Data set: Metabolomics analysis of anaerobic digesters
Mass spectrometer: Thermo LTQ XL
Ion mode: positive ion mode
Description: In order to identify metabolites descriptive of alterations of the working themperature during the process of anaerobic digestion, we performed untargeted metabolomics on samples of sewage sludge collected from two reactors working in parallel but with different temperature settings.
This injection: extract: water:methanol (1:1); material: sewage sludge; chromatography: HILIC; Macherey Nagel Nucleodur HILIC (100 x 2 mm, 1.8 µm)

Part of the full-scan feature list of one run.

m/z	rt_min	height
326.068	19.93	1.8e4
166.116	19.93	1.3e4
140.001	19.95	2.2e5
74.096	19.95	1.8e5
164.080	19.95	2.1e4
164.140	19.95	2.0e4
77.071	19.96	1.1e4
449.217	19.98	1.0e4
192.141	20.01	7.6e4
118.086	20.01	2.7e4
164.123	20.01	1.8e4
184.045	20.01	9.2e3
183.047	20.04	2.8e4
64.015	20.05	2.3e5
207.159	20.05	1.4e4
502.373	20.07	8.1e3
199.001	20.08	1.5e4
130.159	20.10	3.0e5
164.104	20.10	3.6e4
178.125	20.10	2.7e4
60.045	20.11	1.1e4
112.895	20.13	1.8e4
241.528	20.14	1.2e4
98.975	20.14	1.0e4
158.996	20.16	5.3e4
151.096	20.16	8.4e3
59.059	20.17	2.7e4
155.154	20.17	9.5e3
200.027	20.17	8.5e3
286.107	20.19	2.7e4
146.093	20.19	2.1e4
274.274	20.19	9.4e3
166.106	20.22	2.4e5
138.938	20.22	9.0e3
164.091	20.25	9.9e3
200.996	20.25	8.1e3
164.133	20.26	8.2e3
95.060	20.29	9.6e3
164.104	20.31	4.1e4
286.129	20.31	1.1e4
77.004	20.31	9.5e3
164.127	20.32	1.2e4
286.101	20.32	8.5e3
98.975	20.34	9.3e3
164.126	20.34	8.3e3
74.096	20.35	1.5e5
81.988	20.35	2.0e4
120.966	20.35	1.6e4
112.895	20.35	1.6e4
180.105	20.35	8.5e3
288.117	20.37	2.1e4
243.287	20.37	8.8e3
64.015	20.38	2.1e5
364.091	20.38	3.2e4
81.987	20.38	2.9e4
268.098	20.38	2.3e4
326.066	20.40	1.9e4
204.995	20.40	1.3e4
114.892	20.40	9.6e3
286.099	20.40	9.4e3
463.302	20.40	8.5e3
158.984	20.44	9.6e3
435.250	20.46	9.3e3
325.073	20.47	2.7e4
241.049	20.47	1.3e4
158.153	20.47	8.9e3
140.001	20.49	1.7e5
158.985	20.49	1.0e4
98.975	20.49	7.9e3
268.097	20.52	2.3e4
164.120	20.52	2.0e4
146.095	20.52	8.6e3
268.103	20.53	2.3e4
164.140	20.53	1.9e4
289.113	20.53	1.2e4
164.106	20.55	8.3e4
59.059	20.55	2.1e4
309.099	20.55	9.8e3
146.094	20.58	2.3e4
81.044	20.58	8.8e3
165.965	20.59	1.0e4
267.172	20.59	9.7e3
74.096	20.62	1.5e5
199.180	20.64	1.3e4
83.060	20.64	1.1e4
77.071	20.65	1.2e4
330.336	20.65	1.0e4
286.128	20.67	1.1e4
372.347	20.68	8.4e3
286.099	20.71	1.2e4
146.100	20.71	1.1e4
192.141	20.73	7.2e4
218.996	20.73	1.2e4
274.274	20.73	1.0e4
455.347	20.73	8.8e3
112.896	20.74	9.4e3
64.015	20.76	2.1e5
182.031	20.77	1.1e4
105.042	20.77	1.0e4
165.965	20.77	9.4e3
200.996	20.77	9.3e3
502.372	20.77	7.9e3
140.001	20.79	1.6e5
286.120	20.79	3.0e4
325.073	20.79	2.8e4
114.893	20.79	7.9e3
164.106	20.82	9.0e4
286.107	20.82	2.6e4
287.117	20.83	2.1e5
609.176	20.83	1.1e4
155.154	20.83	1.0e4
114.091	20.85	2.1e4
406.202	20.85	8.7e3
151.096	20.86	1.2e4
164.107	20.88	1.2e5
286.121	20.88	2.7e4
166.106	20.89	2.8e5
164.140	20.91	1.4e4
164.079	20.91	1.4e4
81.988	20.92	2.3e4
77.071	20.95	7.9e3
164.103	20.97	5.4e4
146.094	20.97	2.0e4
399.999	20.97	8.4e3
81.987	20.98	2.5e4
286.126	20.98	1.2e4
88.075	21.00	1.2e5
326.069	21.00	1.6e4
305.087	21.00	1.2e4
178.125	21.01	3.3e4
166.116	21.03	1.1e4
164.106	21.04	8.7e4
204.141	21.06	2.0e4
463.302	21.06	9.0e3
237.944	21.07	8.6e3
164.107	21.10	1.1e5
164.103	21.12	4.1e4
114.091	21.13	1.4e4
164.140	21.13	7.9e3
286.106	21.16	2.6e4
112.895	21.16	1.7e4
260.044	21.16	7.8e3
64.015	21.18	2.0e5
164.097	21.18	1.5e4
164.079	21.18	1.3e4
455.347	21.18	7.8e3
286.129	21.19	9.6e3
326.066	21.21	2.4e4
109.076	21.21	1.0e4
120.966	21.21	9.6e3
247.210	21.21	9.4e3
207.159	21.24	1.1e4
325.073	21.25	2.9e4
288.117	21.27	2.2e4
286.120	21.28	3.3e4
199.180	21.30	1.7e4
289.112	21.30	1.1e4
165.965	21.30	8.0e3
81.988	21.31	2.7e4
130.058	21.31	8.3e3
288.120	21.34	8.2e3
286.106	21.36	2.7e4
306.264	21.36	9.4e3
81.044	21.36	7.8e3
178.125	21.37	3.8e4
146.094	21.37	2.5e4
302.305	21.37	8.5e3
449.218	21.37	7.9e3
166.106	21.39	3.0e5
241.049	21.39	8.1e3
164.080	21.40	2.4e4
309.098	21.40	8.2e3
165.107	21.42	2.4e4
268.097	21.45	3.2e4
150.094	21.45	2.4e4
326.067	21.45	2.3e4
222.152	21.45	8.2e3
164.140	21.46	2.4e4
124.086	21.46	1.4e4
164.090	21.48	1.0e4
571.219	21.48	8.2e3
165.115	21.49	1.9e4
81.044	21.51	8.1e3
146.093	21.52	2.9e4
325.073	21.52	2.4e4
172.152	21.54	9.0e3
204.994	21.55	1.3e4
164.107	21.58	1.2e5
419.276	21.60	1.1e4
114.893	21.60	9.5e3
64.015	21.61	1.9e5
81.988	21.61	2.5e4
77.071	21.61	9.2e3
204.141	21.63	1.8e4
193.143	21.63	8.8e3
206.120	21.63	8.0e3
166.107	21.64	2.8e5
325.073	21.64	2.1e4
358.368	21.64	1.2e4
164.127	21.64	1.1e4
